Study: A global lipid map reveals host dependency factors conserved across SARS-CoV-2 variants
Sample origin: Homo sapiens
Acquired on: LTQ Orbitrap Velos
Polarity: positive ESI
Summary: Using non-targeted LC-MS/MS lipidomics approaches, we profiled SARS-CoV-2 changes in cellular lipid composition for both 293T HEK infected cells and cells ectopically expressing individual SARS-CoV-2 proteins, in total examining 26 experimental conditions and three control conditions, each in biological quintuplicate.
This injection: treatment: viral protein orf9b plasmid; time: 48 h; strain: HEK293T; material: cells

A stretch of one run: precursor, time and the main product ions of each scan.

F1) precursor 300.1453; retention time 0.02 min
155.0983 (rel. 57)
197.0185 (rel. 267)
212.0750 (rel. 104)
225.2694 (rel. 187)
241.1021 (rel. 488)
243.1866 (rel. 91)
254.1824 (rel. 112)
260.0010 (rel. 85)
261.9097 (rel. 196)
264.0473 (rel. 274)
268.2581 (rel. 1000)
282.3494 (rel. 374)
283.1892 (rel. 969)

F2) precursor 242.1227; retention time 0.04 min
142.0491 (rel. 49)
150.1585 (rel. 426)
157.1703 (rel. 416)
200.0683 (rel. 362)
207.1876 (rel. 730)
214.1779 (rel. 129)
225.2225 (rel. 1000)

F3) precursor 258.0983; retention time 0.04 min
94.9210 (rel. 11)
147.8119 (rel. 13)
190.0935 (rel. 13)
206.8626 (rel. 12)
242.9467 (rel. 12)
258.0967 (rel. 1000)

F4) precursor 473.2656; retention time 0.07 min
180.9695 (rel. 233)
200.2141 (rel. 542)
209.1214 (rel. 241)
254.9173 (rel. 159)
279.1943 (rel. 234)
292.1002 (rel. 97)
339.3636 (rel. 502)
340.9439 (rel. 91)
343.2702 (rel. 328)
357.2552 (rel. 161)
374.2897 (rel. 96)
385.3766 (rel. 123)
390.6803 (rel. 199)
413.1051 (rel. 995)
415.2877 (rel. 421)
428.9341 (rel. 251)
455.2187 (rel. 586)
456.2912 (rel. 1000)

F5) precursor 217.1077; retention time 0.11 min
115.1013 (rel. 34)
155.0923 (rel. 1000)
158.1056 (rel. 43)
173.1614 (rel. 829)

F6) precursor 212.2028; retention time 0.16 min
130.1247 (rel. 584)
140.1666 (rel. 427)
152.1674 (rel. 1000)
166.1832 (rel. 673)
179.2211 (rel. 691)
194.1997 (rel. 751)

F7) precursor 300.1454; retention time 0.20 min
210.2310 (rel. 52)
211.1655 (rel. 61)
243.1607 (rel. 106)
281.2184 (rel. 96)
282.0844 (rel. 67)
283.3316 (rel. 1000)

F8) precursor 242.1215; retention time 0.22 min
122.1219 (rel. 53)
166.1332 (rel. 152)
168.0176 (rel. 91)
198.0303 (rel. 91)
213.1831 (rel. 154)
223.2557 (rel. 386)
224.2599 (rel. 1000)
225.1794 (rel. 604)

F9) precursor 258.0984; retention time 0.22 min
108.8430 (rel. 10)
208.0582 (rel. 11)
258.0968 (rel. 1000)

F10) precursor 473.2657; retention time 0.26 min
179.1571 (rel. 125)
232.2557 (rel. 135)
301.0881 (rel. 175)
333.1479 (rel. 327)
339.0141 (rel. 168)
346.2650 (rel. 153)
357.2806 (rel. 233)
365.2744 (rel. 139)
371.3032 (rel. 153)
375.0818 (rel. 204)
389.1326 (rel. 237)
391.1461 (rel. 707)
392.0760 (rel. 154)
401.1635 (rel. 287)
413.0829 (rel. 1000)
415.0515 (rel. 551)
417.2722 (rel. 194)
455.0916 (rel. 601)

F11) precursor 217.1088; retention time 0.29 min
129.1048 (rel. 56)
143.0367 (rel. 59)
155.0267 (rel. 643)
173.1261 (rel. 1000)
199.1162 (rel. 547)

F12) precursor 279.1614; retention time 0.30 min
112.0657 (rel. 380)
200.1071 (rel. 418)
207.8565 (rel. 416)
220.9717 (rel. 1000)

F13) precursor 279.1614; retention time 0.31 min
95.1114 (rel. 106)
99.0365 (rel. 50)
131.0845 (rel. 60)
137.1156 (rel. 36)
141.0932 (rel. 92)
148.9951 (rel. 148)
155.1256 (rel. 43)
159.1959 (rel. 121)
162.0867 (rel. 54)
167.1773 (rel. 60)
191.1009 (rel. 111)
193.1906 (rel. 51)
197.0863 (rel. 42)
205.0258 (rel. 1000)
232.2259 (rel. 80)
233.2263 (rel. 95)
237.2944 (rel. 47)
261.2388 (rel. 472)

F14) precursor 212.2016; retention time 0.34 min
100.1381 (rel. 1000)
138.0674 (rel. 802)
141.1560 (rel. 732)
142.0878 (rel. 530)
178.2113 (rel. 94)
179.0350 (rel. 732)

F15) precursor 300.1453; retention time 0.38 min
81.1036 (rel. 95)
96.0901 (rel. 35)
116.1441 (rel. 128)
142.9307 (rel. 168)
156.1328 (rel. 96)
187.2013 (rel. 79)
212.1142 (rel. 181)
225.1847 (rel. 55)
227.2585 (rel. 41)
242.0961 (rel. 86)
243.1358 (rel. 368)
254.2839 (rel. 164)
264.2043 (rel. 110)
271.1336 (rel. 331)
273.2703 (rel. 165)
282.2230 (rel. 429)
283.1235 (rel. 1000)
283.7848 (rel. 199)

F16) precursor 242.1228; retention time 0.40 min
80.9719 (rel. 156)
142.1578 (rel. 47)
158.0988 (rel. 182)
182.2059 (rel. 405)
199.9796 (rel. 52)
206.2247 (rel. 323)
225.2223 (rel. 1000)

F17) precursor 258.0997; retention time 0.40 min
104.9857 (rel. 10)
178.8309 (rel. 17)
207.0444 (rel. 13)
207.1604 (rel. 12)
212.8839 (rel. 11)
214.0348 (rel. 10)
258.0969 (rel. 1000)

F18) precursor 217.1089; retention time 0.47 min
111.1400 (rel. 38)
119.0790 (rel. 40)
128.9894 (rel. 49)
155.1538 (rel. 1000)
158.0387 (rel. 163)
161.2005 (rel. 79)
173.1000 (rel. 909)
176.1668 (rel. 134)
199.0941 (rel. 465)

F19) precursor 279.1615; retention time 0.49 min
101.0068 (rel. 39)
149.0215 (rel. 234)
177.1008 (rel. 62)
195.2056 (rel. 82)
196.9334 (rel. 56)
205.0126 (rel. 1000)
209.1418 (rel. 84)
221.0399 (rel. 101)

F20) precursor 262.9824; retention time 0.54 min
104.9463 (rel. 815)
109.1260 (rel. 193)
149.1708 (rel. 37)
178.9098 (rel. 90)
180.9394 (rel. 177)
201.1122 (rel. 123)
205.1239 (rel. 152)
220.9099 (rel. 59)
245.2455 (rel. 1000)

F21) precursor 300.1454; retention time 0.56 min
158.1640 (rel. 37)
167.1080 (rel. 76)
200.1666 (rel. 64)
215.0687 (rel. 42)
217.9298 (rel. 41)
221.1293 (rel. 58)
226.2122 (rel. 60)
239.1562 (rel. 80)
240.2609 (rel. 233)
241.2212 (rel. 130)
244.1779 (rel. 72)
268.1261 (rel. 582)
269.3100 (rel. 209)
283.2438 (rel. 1000)

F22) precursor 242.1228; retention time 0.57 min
123.1642 (rel. 179)
135.0554 (rel. 117)
142.0724 (rel. 272)
157.1283 (rel. 217)
160.1890 (rel. 64)
171.1301 (rel. 53)
200.9238 (rel. 396)
210.1743 (rel. 217)
214.1837 (rel. 226)
224.1268 (rel. 400)
225.2190 (rel. 1000)

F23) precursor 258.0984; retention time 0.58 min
100.0463 (rel. 10)
157.8470 (rel. 12)
162.1295 (rel. 11)
258.0970 (rel. 1000)

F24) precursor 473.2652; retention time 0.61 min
135.1232 (rel. 93)
225.2570 (rel. 95)
255.1768 (rel. 296)
271.2510 (rel. 70)
297.2550 (rel. 129)
309.2912 (rel. 60)
321.2299 (rel. 148)
341.1862 (rel. 216)
357.9339 (rel. 78)
388.1231 (rel. 1000)
389.0146 (rel. 69)
390.7361 (rel. 438)
413.3006 (rel. 123)
415.0632 (rel. 542)
425.3769 (rel. 629)
429.0374 (rel. 158)
445.1859 (rel. 243)
455.3105 (rel. 115)

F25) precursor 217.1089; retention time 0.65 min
95.0882 (rel. 64)
111.0173 (rel. 53)
155.0826 (rel. 928)
158.0741 (rel. 219)
171.9431 (rel. 45)
173.1534 (rel. 1000)
175.0525 (rel. 111)
199.0926 (rel. 744)

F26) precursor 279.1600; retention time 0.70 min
177.0887 (rel. 440)
178.2054 (rel. 312)
207.1964 (rel. 334)
215.0481 (rel. 341)
220.9706 (rel. 1000)

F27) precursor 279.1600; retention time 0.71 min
109.1048 (rel. 59)
135.1563 (rel. 152)
137.1622 (rel. 32)
149.1035 (rel. 581)
167.0502 (rel. 359)
205.1633 (rel. 1000)
219.1767 (rel. 41)
221.1071 (rel. 232)
233.2439 (rel. 60)
235.1737 (rel. 70)
243.2300 (rel. 151)
261.1906 (rel. 360)

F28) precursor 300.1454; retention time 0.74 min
81.0317 (rel. 56)
82.0859 (rel. 109)
123.0421 (rel. 68)
170.1056 (rel. 97)
198.8764 (rel. 217)
212.0205 (rel. 97)
228.0525 (rel. 46)
240.2754 (rel. 40)
273.2781 (rel. 113)
281.1131 (rel. 106)
282.2701 (rel. 1000)
283.1777 (rel. 499)

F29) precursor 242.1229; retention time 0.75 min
80.9257 (rel. 105)
94.0691 (rel. 97)
96.1224 (rel. 57)
143.1543 (rel. 133)
158.1957 (rel. 47)
165.2145 (rel. 41)
168.0725 (rel. 131)
184.1660 (rel. 103)
198.1840 (rel. 121)
200.8812 (rel. 38)
207.1037 (rel. 444)
214.1957 (rel. 151)
223.1898 (rel. 256)
224.2780 (rel. 1000)

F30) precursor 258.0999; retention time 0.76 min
99.8888 (rel. 13)
107.1446 (rel. 12)
112.9232 (rel. 12)
180.1079 (rel. 13)
194.8641 (rel. 15)
218.1550 (rel. 14)
221.0791 (rel. 14)
258.0969 (rel. 1000)

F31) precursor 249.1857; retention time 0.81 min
133.0580 (rel. 153)
160.1021 (rel. 143)
161.0744 (rel. 408)
175.1836 (rel. 84)
176.1468 (rel. 1000)
187.1136 (rel. 83)
193.1579 (rel. 98)
203.2569 (rel. 40)

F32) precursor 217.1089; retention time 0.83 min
111.0387 (rel. 63)
129.0751 (rel. 167)
155.0629 (rel. 969)
158.1140 (rel. 148)
173.0742 (rel. 1000)
176.0399 (rel. 112)
198.1528 (rel. 41)
199.1328 (rel. 865)

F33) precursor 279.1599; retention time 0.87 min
116.8891 (rel. 362)
180.7927 (rel. 339)
220.9721 (rel. 1000)

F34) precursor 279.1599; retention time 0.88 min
80.9703 (rel. 47)
111.0940 (rel. 52)
118.9989 (rel. 63)
123.0931 (rel. 142)
137.1835 (rel. 235)
149.0310 (rel. 720)
165.0886 (rel. 53)
173.2161 (rel. 38)
183.1286 (rel. 38)
197.0477 (rel. 60)
205.1423 (rel. 929)
219.2565 (rel. 177)
224.1505 (rel. 75)
233.1938 (rel. 86)
243.2788 (rel. 285)
261.2591 (rel. 1000)

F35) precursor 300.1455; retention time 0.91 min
143.1130 (rel. 112)
199.0921 (rel. 64)
205.0984 (rel. 46)
226.9859 (rel. 145)
258.8303 (rel. 95)
265.2301 (rel. 108)
268.2413 (rel. 153)
282.2687 (rel. 316)
283.2511 (rel. 1000)

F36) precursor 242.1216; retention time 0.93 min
123.1391 (rel. 179)
124.9338 (rel. 99)
207.1579 (rel. 232)
224.1964 (rel. 1000)
225.1794 (rel. 729)

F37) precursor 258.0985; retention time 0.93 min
108.9066 (rel. 15)
124.0872 (rel. 12)
124.1339 (rel. 18)
254.1077 (rel. 12)
258.0971 (rel. 1000)

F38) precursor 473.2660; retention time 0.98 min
123.0111 (rel. 153)
180.0129 (rel. 122)
285.2934 (rel. 880)
303.0061 (rel. 127)
315.0961 (rel. 110)
330.2140 (rel. 357)
331.4062 (rel. 81)
354.7654 (rel. 433)
357.2061 (rel. 470)
367.3273 (rel. 148)
371.3910 (rel. 134)
385.1888 (rel. 150)
399.4205 (rel. 197)
413.2791 (rel. 1000)
415.0079 (rel. 326)
443.4513 (rel. 115)
446.0382 (rel. 421)
456.2103 (rel. 422)

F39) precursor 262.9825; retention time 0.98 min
105.0585 (rel. 393)
132.1292 (rel. 45)
132.9411 (rel. 169)
147.0936 (rel. 256)
167.0193 (rel. 261)
180.9480 (rel. 917)
205.0716 (rel. 202)
207.1805 (rel. 124)
220.0953 (rel. 114)
222.0083 (rel. 117)
245.2904 (rel. 1000)

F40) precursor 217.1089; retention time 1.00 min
155.1283 (rel. 664)
173.1663 (rel. 1000)
175.1980 (rel. 182)
176.0926 (rel. 30)
199.1665 (rel. 775)

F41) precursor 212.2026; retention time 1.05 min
112.9371 (rel. 33)
136.1273 (rel. 226)
141.0133 (rel. 187)
153.1157 (rel. 124)
178.2159 (rel. 335)
180.2077 (rel. 62)
194.1940 (rel. 1000)

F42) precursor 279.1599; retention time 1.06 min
149.0992 (rel. 389)
165.1511 (rel. 35)
169.1569 (rel. 98)
172.8476 (rel. 42)
177.2290 (rel. 36)
205.0864 (rel. 1000)
208.2112 (rel. 85)
221.0381 (rel. 291)
243.2607 (rel. 110)
247.2474 (rel. 46)
261.2573 (rel. 512)

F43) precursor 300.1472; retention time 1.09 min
111.0943 (rel. 86)
141.0280 (rel. 84)
151.0642 (rel. 40)
185.1552 (rel. 46)
199.0608 (rel. 134)
212.2008 (rel. 404)
214.8725 (rel. 39)
241.0513 (rel. 94)
259.0710 (rel. 40)
265.0681 (rel. 152)
281.1978 (rel. 338)
282.1467 (rel. 902)
283.2137 (rel. 1000)

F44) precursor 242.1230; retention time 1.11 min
142.1727 (rel. 56)
151.1821 (rel. 76)
159.2017 (rel. 43)
201.0544 (rel. 35)
224.2432 (rel. 625)
225.2191 (rel. 1000)

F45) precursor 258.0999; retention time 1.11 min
113.9014 (rel. 9)
258.0969 (rel. 1000)

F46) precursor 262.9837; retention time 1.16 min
105.1237 (rel. 1000)
157.0016 (rel. 95)
181.1169 (rel. 296)
204.9073 (rel. 91)
217.2248 (rel. 280)
245.1727 (rel. 162)

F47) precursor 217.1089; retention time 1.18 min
129.0750 (rel. 40)
155.0019 (rel. 774)
157.0056 (rel. 123)
157.9502 (rel. 102)
173.1280 (rel. 1000)
175.9467 (rel. 72)
199.1723 (rel. 772)
205.8204 (rel. 46)

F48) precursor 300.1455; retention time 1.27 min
81.0334 (rel. 102)
123.0689 (rel. 40)
129.1146 (rel. 94)
153.0150 (rel. 40)
213.1049 (rel. 43)
215.0790 (rel. 75)
240.1776 (rel. 69)
241.3060 (rel. 182)
242.0618 (rel. 51)
264.0232 (rel. 102)
265.1896 (rel. 178)
273.2527 (rel. 138)
282.3268 (rel. 702)
283.1454 (rel. 1000)

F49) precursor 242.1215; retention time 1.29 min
81.0493 (rel. 125)
88.0282 (rel. 41)
142.1740 (rel. 202)
206.9396 (rel. 93)
214.2366 (rel. 92)
224.2446 (rel. 1000)
225.2437 (rel. 697)

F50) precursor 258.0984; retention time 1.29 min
257.2704 (rel. 15)
258.0967 (rel. 1000)
258.1176 (rel. 245)
258.2244 (rel. 32)
258.2798 (rel. 13)

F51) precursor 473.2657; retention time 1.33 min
221.2627 (rel. 163)
225.1833 (rel. 233)
265.1706 (rel. 201)
325.1746 (rel. 562)
343.2542 (rel. 562)
357.3960 (rel. 1000)
371.2602 (rel. 599)
387.9204 (rel. 329)
391.1241 (rel. 763)
399.3470 (rel. 223)
412.9930 (rel. 584)
414.3172 (rel. 423)
415.2242 (rel. 782)
417.1571 (rel. 252)
428.9842 (rel. 320)
455.0259 (rel. 206)
456.0410 (rel. 457)
473.2700 (rel. 231)

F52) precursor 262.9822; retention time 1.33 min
105.0620 (rel. 1000)
135.1485 (rel. 97)
147.1349 (rel. 188)
181.1677 (rel. 225)
186.9893 (rel. 164)
202.0615 (rel. 129)
203.2313 (rel. 99)
245.1978 (rel. 959)

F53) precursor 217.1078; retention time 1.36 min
97.1096 (rel. 173)
129.0708 (rel. 306)
155.0551 (rel. 1000)
157.1550 (rel. 52)
158.1065 (rel. 335)
173.0932 (rel. 584)
175.0272 (rel. 60)
176.1482 (rel. 61)
182.0622 (rel. 51)
198.1918 (rel. 50)
199.1973 (rel. 402)

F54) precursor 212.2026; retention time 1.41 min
58.0148 (rel. 546)
87.1162 (rel. 382)
124.0022 (rel. 393)
152.1863 (rel. 458)
154.8556 (rel. 766)
178.0863 (rel. 571)
179.1083 (rel. 1000)
184.2326 (rel. 401)
193.9684 (rel. 305)

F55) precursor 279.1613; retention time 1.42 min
93.9782 (rel. 448)
99.9675 (rel. 433)
103.9789 (rel. 462)
149.0245 (rel. 1000)
151.9189 (rel. 527)
163.8705 (rel. 489)
220.9718 (rel. 867)

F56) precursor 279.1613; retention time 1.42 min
123.1355 (rel. 75)
139.0877 (rel. 35)
149.0403 (rel. 528)
161.1253 (rel. 104)
167.1401 (rel. 151)
173.1515 (rel. 70)
185.2359 (rel. 32)
187.1095 (rel. 37)
196.9378 (rel. 53)
205.1255 (rel. 1000)
209.2504 (rel. 157)
221.2216 (rel. 173)
237.2770 (rel. 44)
251.2274 (rel. 43)
261.0051 (rel. 81)

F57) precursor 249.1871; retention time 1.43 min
118.1514 (rel. 129)
133.1270 (rel. 68)
147.1589 (rel. 45)
160.1974 (rel. 162)
161.1044 (rel. 587)
163.0716 (rel. 63)
176.1340 (rel. 1000)
192.1401 (rel. 52)
192.9780 (rel. 75)
231.1824 (rel. 157)

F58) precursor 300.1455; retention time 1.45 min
75.0782 (rel. 190)
213.2227 (rel. 206)
238.0824 (rel. 141)
281.2332 (rel. 890)
282.3097 (rel. 1000)
283.2612 (rel. 359)

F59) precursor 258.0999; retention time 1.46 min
93.1167 (rel. 12)
102.0481 (rel. 13)
116.0279 (rel. 12)
166.1889 (rel. 13)
197.8934 (rel. 13)
225.0724 (rel. 12)
241.0023 (rel. 13)
250.2736 (rel. 14)
258.0969 (rel. 1000)

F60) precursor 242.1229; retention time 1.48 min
130.1728 (rel. 156)
142.1003 (rel. 110)
183.2279 (rel. 50)
197.1353 (rel. 93)
197.8668 (rel. 243)
210.2112 (rel. 136)
222.2617 (rel. 258)
223.0529 (rel. 68)
224.2128 (rel. 757)
225.2134 (rel. 1000)

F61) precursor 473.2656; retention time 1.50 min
191.0671 (rel. 210)
238.2643 (rel. 214)
251.2670 (rel. 268)
283.2060 (rel. 184)
361.7958 (rel. 583)
367.4333 (rel. 227)
381.3294 (rel. 198)
388.0785 (rel. 723)
389.9339 (rel. 156)
391.1096 (rel. 543)
391.9306 (rel. 162)
413.1684 (rel. 271)
415.1035 (rel. 1000)
419.0252 (rel. 158)
428.7278 (rel. 240)
430.0970 (rel. 273)
455.4098 (rel. 492)
456.4684 (rel. 254)

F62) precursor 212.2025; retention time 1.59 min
126.0889 (rel. 224)
136.1273 (rel. 1000)
140.0416 (rel. 173)
168.1328 (rel. 73)
178.2260 (rel. 291)
180.1335 (rel. 352)
194.2212 (rel. 838)

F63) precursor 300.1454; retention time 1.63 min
124.9740 (rel. 63)
177.1442 (rel. 94)
197.2495 (rel. 93)
200.9381 (rel. 56)
226.2314 (rel. 94)
227.1844 (rel. 57)
239.8173 (rel. 45)
241.1537 (rel. 152)
253.1296 (rel. 69)
264.2480 (rel. 161)
273.2048 (rel. 52)
280.7047 (rel. 55)
282.1658 (rel. 249)
283.2583 (rel. 1000)

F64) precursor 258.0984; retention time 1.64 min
110.9766 (rel. 12)
149.1624 (rel. 14)
172.8194 (rel. 15)
258.0970 (rel. 1000)

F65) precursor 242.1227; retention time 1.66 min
141.0522 (rel. 489)
142.1687 (rel. 252)
181.9658 (rel. 42)
184.1578 (rel. 188)
186.0959 (rel. 77)
188.1835 (rel. 37)
200.2125 (rel. 94)
201.1164 (rel. 249)
207.2361 (rel. 49)
224.2313 (rel. 530)
225.2171 (rel. 1000)

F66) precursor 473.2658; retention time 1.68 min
165.0460 (rel. 177)
209.1004 (rel. 620)
211.2559 (rel. 590)
253.2594 (rel. 188)
295.1929 (rel. 395)
296.1865 (rel. 508)
317.0232 (rel. 214)
322.0284 (rel. 269)
331.0228 (rel. 321)
339.1069 (rel. 148)
369.1253 (rel. 224)
389.4053 (rel. 561)
390.8805 (rel. 522)
404.8433 (rel. 242)
406.4248 (rel. 261)
413.1723 (rel. 242)
415.1281 (rel. 531)
455.4363 (rel. 1000)

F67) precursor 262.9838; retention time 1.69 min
104.9511 (rel. 1000)
109.1501 (rel. 55)
128.9997 (rel. 392)
175.1713 (rel. 95)
181.0279 (rel. 773)
189.1659 (rel. 113)
203.2335 (rel. 221)
214.2690 (rel. 258)
220.2537 (rel. 245)
222.0982 (rel. 287)
234.2659 (rel. 197)
235.1718 (rel. 249)
246.2063 (rel. 182)

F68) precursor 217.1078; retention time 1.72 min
71.0150 (rel. 32)
155.1060 (rel. 832)
158.0504 (rel. 125)
173.1222 (rel. 1000)
199.0871 (rel. 899)

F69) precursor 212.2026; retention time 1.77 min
57.9340 (rel. 100)
69.0075 (rel. 47)
72.0683 (rel. 815)
111.0969 (rel. 73)
129.0594 (rel. 114)
136.1348 (rel. 258)
153.1752 (rel. 278)
176.1496 (rel. 70)
178.1726 (rel. 318)
178.9527 (rel. 120)
195.1189 (rel. 1000)

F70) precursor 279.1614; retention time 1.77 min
113.9396 (rel. 333)
149.0256 (rel. 306)
205.8801 (rel. 366)
220.9726 (rel. 1000)
238.0253 (rel. 310)

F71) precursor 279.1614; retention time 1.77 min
147.0189 (rel. 94)
149.0685 (rel. 247)
165.2024 (rel. 58)
196.9815 (rel. 65)
205.0855 (rel. 1000)
209.1049 (rel. 69)
220.9515 (rel. 132)
232.1156 (rel. 80)
243.2534 (rel. 42)
261.1541 (rel. 92)
262.1694 (rel. 53)

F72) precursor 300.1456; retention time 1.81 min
95.0378 (rel. 240)
116.1040 (rel. 46)
129.1369 (rel. 130)
214.2494 (rel. 142)
221.1988 (rel. 42)
222.2616 (rel. 121)
241.0916 (rel. 54)
243.0436 (rel. 39)
258.9938 (rel. 214)
264.0798 (rel. 85)
268.7070 (rel. 86)
273.2050 (rel. 235)
283.1383 (rel. 1000)
290.8482 (rel. 273)

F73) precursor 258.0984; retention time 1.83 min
96.9959 (rel. 14)
100.0200 (rel. 14)
101.9232 (rel. 12)
113.0226 (rel. 12)
121.9810 (rel. 11)
122.8698 (rel. 11)
215.2592 (rel. 12)
219.0519 (rel. 12)
258.0969 (rel. 1000)

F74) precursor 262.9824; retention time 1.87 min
82.9976 (rel. 95)
104.9470 (rel. 664)
163.1289 (rel. 52)
194.1094 (rel. 105)
205.1120 (rel. 200)
206.9951 (rel. 65)
221.2610 (rel. 109)
234.8616 (rel. 198)
245.3065 (rel. 1000)
